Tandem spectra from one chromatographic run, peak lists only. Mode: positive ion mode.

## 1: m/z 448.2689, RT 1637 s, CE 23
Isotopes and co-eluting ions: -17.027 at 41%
strong (>30%): 107.1356 109.9367 119.8960 208.9073 368.8840 430.1496

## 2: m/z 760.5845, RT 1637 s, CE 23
strong (>30%): 184.0732 299.0615 300.0616 431.0872 505.1065
medium (5-30%): 80.9478 149.0451 167.0554 221.0845 239.0964 281.0509 282.0521 301.0601 355.0700 356.0708 357.0695 359.0296 360.0291 361.0279 415.0371 416.0379 417.0360 429.0889 430.0905 503.1082 504.1095 506.1039 760.5832

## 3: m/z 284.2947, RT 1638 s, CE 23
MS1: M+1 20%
strong (>30%): 284.2945

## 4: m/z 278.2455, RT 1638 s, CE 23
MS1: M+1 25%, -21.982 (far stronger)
strong (>30%): 149.0233 278.2451
medium (5-30%): 55.0377 57.9211 80.9477 131.1242

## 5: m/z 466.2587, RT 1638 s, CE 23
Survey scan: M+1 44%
strong (>30%): 96.0850 100.0725 181.7814 196.8459 400.6583 422.4783

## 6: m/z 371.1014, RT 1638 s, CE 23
strong (>30%): 355.0700
medium (5-30%): 113.0804 120.8507 127.9978 149.1251 250.2385 345.8984 354.9231

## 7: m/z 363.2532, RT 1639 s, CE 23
strong (>30%): 63.0278 222.8911 233.0546

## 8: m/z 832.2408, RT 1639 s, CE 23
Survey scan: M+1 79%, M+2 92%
strong (>30%): 355.0700
medium (5-30%): 221.0843 239.0948 281.0514 295.1046 299.0613 355.0956 359.0294 415.0363 429.0891 489.0537 503.1096 594.2052 700.5948 717.3792 778.2864
weak (<5%): 166.1473 381.0216 393.0006 462.3020 672.4484

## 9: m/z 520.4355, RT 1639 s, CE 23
strong (>30%): 61.0438 126.1142 266.7638 271.8390 438.1409 475.0928

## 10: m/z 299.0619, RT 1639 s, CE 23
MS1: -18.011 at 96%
strong (>30%): 79.1145 92.8579 107.9046 225.1277 229.9896 299.0613

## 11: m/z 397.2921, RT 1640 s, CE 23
strong (>30%): 56.0619 127.1116 152.0794 155.1434 238.8445 397.2924

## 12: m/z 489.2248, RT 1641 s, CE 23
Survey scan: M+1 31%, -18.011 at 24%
strong (>30%): 489.2251
weak (<5%): 67.9674 129.9924 168.9702 199.7826 254.0177 377.1878 433.2483

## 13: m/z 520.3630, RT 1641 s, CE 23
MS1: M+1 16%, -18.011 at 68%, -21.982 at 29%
strong (>30%): 63.9452 64.9773 82.9926 111.0707 389.8519 402.4550

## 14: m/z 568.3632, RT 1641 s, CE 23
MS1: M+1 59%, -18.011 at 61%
strong (>30%): 64.3644 65.6753 66.5448 107.1383 240.4198 321.1449

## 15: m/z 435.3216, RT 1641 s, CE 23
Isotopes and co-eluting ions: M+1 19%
strong (>30%): 78.9130 101.0354 290.7458 304.2397 310.9889 332.1849 338.8326

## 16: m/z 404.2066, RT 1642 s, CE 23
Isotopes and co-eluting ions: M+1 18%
strong (>30%): 54.0370 93.0443 207.8163 207.8292 258.9155

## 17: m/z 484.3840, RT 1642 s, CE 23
strong (>30%): 89.0597 95.0242 107.9667 225.8237 226.0958 262.7498 383.3497 399.1779 434.9374 467.3586

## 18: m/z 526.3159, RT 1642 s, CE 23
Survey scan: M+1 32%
strong (>30%): 62.1738 68.8588 94.1494 101.8035 118.6115 178.5329 283.0355 327.2007

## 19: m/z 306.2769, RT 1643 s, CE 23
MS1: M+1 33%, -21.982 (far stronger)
strong (>30%): 306.2765
medium (5-30%): 72.9986 84.8901 123.0653 167.9974 218.7629 292.7657

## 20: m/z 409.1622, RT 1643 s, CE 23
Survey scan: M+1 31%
strong (>30%): 409.1617
medium (5-30%): 80.9853 187.9684 206.8374 235.2385 321.2737

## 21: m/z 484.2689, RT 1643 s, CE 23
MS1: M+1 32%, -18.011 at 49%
strong (>30%): 484.2744
medium (5-30%): 111.9019 133.0857 178.1597 309.0175 337.0033 467.3567

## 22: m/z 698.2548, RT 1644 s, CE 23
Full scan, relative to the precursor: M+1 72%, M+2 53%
strong (>30%): 221.0850 239.0952 295.1032 369.1222
medium (5-30%): 80.9477 95.8643 116.8819 198.2251 225.0422 301.1362 313.1111

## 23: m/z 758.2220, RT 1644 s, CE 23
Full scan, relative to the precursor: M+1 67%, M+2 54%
strong (>30%): 299.0616 355.0701 359.0283 415.0365 429.0885 503.1067
medium (5-30%): 149.0449 167.0558 184.0736 221.0845 225.0432 239.0948 281.0507 295.1040 341.0190 758.2234
weak (<5%): 80.9479 159.7997 344.9761 369.1196 452.0909 475.0045 504.1090 514.4084 550.5049 606.3071

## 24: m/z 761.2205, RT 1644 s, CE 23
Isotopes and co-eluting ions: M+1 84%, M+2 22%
strong (>30%): 184.0732
medium (5-30%): 80.9480 107.9671 120.8473 149.0449 221.0854 281.0511 282.0533 283.0487 299.0617 300.0630 301.0589 302.0615 355.0683 356.0707 359.0288 360.0284 361.0261 406.9219 418.0361 430.0895 431.0865 432.0868 504.1092 505.1073 506.1069 555.6148 761.2222

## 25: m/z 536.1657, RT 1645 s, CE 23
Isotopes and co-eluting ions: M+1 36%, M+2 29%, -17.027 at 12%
strong (>30%): 299.0612 415.0346 503.1059
medium (5-30%): 99.9543 171.1442 178.8960 185.1322 235.1150 281.0505 489.3380

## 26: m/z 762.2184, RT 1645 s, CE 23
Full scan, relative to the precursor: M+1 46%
strong (>30%): 184.0732 577.5184
medium (5-30%): 98.0764 115.0758 123.0350 185.0772 299.0626 300.0617 301.0595 342.4179 357.0660 419.0321 431.0884 460.3931 505.1018 543.2825 642.3589

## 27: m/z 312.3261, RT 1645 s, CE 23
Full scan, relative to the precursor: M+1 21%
strong (>30%): 312.3259
weak (<5%): 98.0001 174.8014 199.7891 203.9927 235.8351 241.7569

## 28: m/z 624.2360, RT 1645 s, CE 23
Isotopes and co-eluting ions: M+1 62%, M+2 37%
strong (>30%): 150.0966 256.8575 260.1985 295.1033 369.1223 486.7488

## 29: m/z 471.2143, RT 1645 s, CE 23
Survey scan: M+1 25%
strong (>30%): 471.2146
medium (5-30%): 53.0389 101.9519 149.0152
weak (<5%): 252.7144

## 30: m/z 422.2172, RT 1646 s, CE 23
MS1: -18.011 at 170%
strong (>30%): 52.2969 62.8651 77.7651 85.7133 88.9781 96.5256 136.8087 164.5582 184.3613 288.9884

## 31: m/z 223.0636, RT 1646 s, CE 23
strong (>30%): 223.0638
medium (5-30%): 111.9600 135.0273 170.0110 207.0322

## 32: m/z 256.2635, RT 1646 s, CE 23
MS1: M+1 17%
strong (>30%): 256.2632

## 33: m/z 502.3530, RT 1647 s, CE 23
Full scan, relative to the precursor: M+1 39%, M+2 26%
strong (>30%): 63.9782 66.9450 103.0965 193.2439 195.1547 281.0501 299.0616 415.0364 451.7889

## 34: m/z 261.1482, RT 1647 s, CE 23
strong (>30%): 53.2089 56.1978 61.8673 82.6305 86.6056 128.5900 132.7800 149.4884 169.0981

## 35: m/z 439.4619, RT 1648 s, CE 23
strong (>30%): 54.9236 138.8663 145.8554 356.0585 383.9587

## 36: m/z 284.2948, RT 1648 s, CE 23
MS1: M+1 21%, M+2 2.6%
strong (>30%): 284.2946

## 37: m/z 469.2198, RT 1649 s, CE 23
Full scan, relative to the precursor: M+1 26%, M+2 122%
strong (>30%): 469.2196
medium (5-30%): 123.1098 228.0819 245.2292 256.0639 277.1053

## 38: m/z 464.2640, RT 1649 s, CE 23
strong (>30%): 149.8659 211.9567 350.2943 409.6673 416.9389

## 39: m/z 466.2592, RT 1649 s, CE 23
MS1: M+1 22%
strong (>30%): 174.9697 273.1659

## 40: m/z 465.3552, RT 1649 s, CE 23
strong (>30%): 465.3553
medium (5-30%): 93.9305 111.0385 111.9944 196.0456 211.9147 361.3174

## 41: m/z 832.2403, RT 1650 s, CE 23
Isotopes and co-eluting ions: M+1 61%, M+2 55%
strong (>30%): 299.0614 355.0699
medium (5-30%): 124.8894 221.0849 239.0952 281.0517 295.1038 359.0291 370.6881 415.0356 429.0885 440.6894 736.3690 798.2269

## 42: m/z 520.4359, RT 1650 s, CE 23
strong (>30%): 60.8083 71.5608 89.9926 101.4596 103.1683 173.2389 277.3804 299.0620 362.1379

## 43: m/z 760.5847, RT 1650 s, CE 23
strong (>30%): 184.0732 281.0510 299.0619 300.0616 301.0583 355.0704 357.0670 359.0279 429.0887 431.0859 505.1057
medium (5-30%): 149.0451 221.0847 239.0953 282.0523 283.0493 356.0710 360.0294 361.0267 415.0375 416.0377 417.0346 430.0891 432.0854 503.1071 504.1096 506.1069 760.5847

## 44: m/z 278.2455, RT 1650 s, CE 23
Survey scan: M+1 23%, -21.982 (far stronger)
strong (>30%): 149.0234 278.2447
medium (5-30%): 57.0700 96.9625 97.9058 167.0339 202.0656 244.0165

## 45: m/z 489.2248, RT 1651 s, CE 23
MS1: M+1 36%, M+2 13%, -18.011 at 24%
strong (>30%): 489.2253
medium (5-30%): 377.1879 433.2500
weak (<5%): 311.0231 362.9120 418.9961 484.0480

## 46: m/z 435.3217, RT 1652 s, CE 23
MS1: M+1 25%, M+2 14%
strong (>30%): 54.9907 86.0417 102.0976 362.7843 403.7231

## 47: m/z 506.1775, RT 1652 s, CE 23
strong (>30%): 70.9642 194.1698 251.2191 276.8840 298.9477 303.2275 334.1295 388.8094 471.1333

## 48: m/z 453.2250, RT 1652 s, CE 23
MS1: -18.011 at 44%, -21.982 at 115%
strong (>30%): 453.2251
medium (5-30%): 75.9088 89.0596 366.7836

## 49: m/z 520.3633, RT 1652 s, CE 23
strong (>30%): 58.0400 106.0279 133.8973 289.9354 358.6793

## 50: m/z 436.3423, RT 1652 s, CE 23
strong (>30%): 59.2770 60.5858 77.7408 89.0941 122.7142 258.2173 310.5632 380.5830

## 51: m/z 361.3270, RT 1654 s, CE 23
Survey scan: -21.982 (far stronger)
strong (>30%): 361.3271
medium (5-30%): 55.2804 56.5324 70.7429 76.7148 94.2420 167.3355 186.0949 340.5619

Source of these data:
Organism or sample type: Homo sapiens
Mass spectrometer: Thermo Orbitrap Exploris 240
Treatment: mock infection
Material: cultured fibroblast cells
Strain: HFF-hTERT fibroblasts
Time: 24 hours post infection
This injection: chromatography: Reversed phase; Phenomenex Kinetex C18 (100 x 2.1mm,2.6um); infection status: Uninfected
Title: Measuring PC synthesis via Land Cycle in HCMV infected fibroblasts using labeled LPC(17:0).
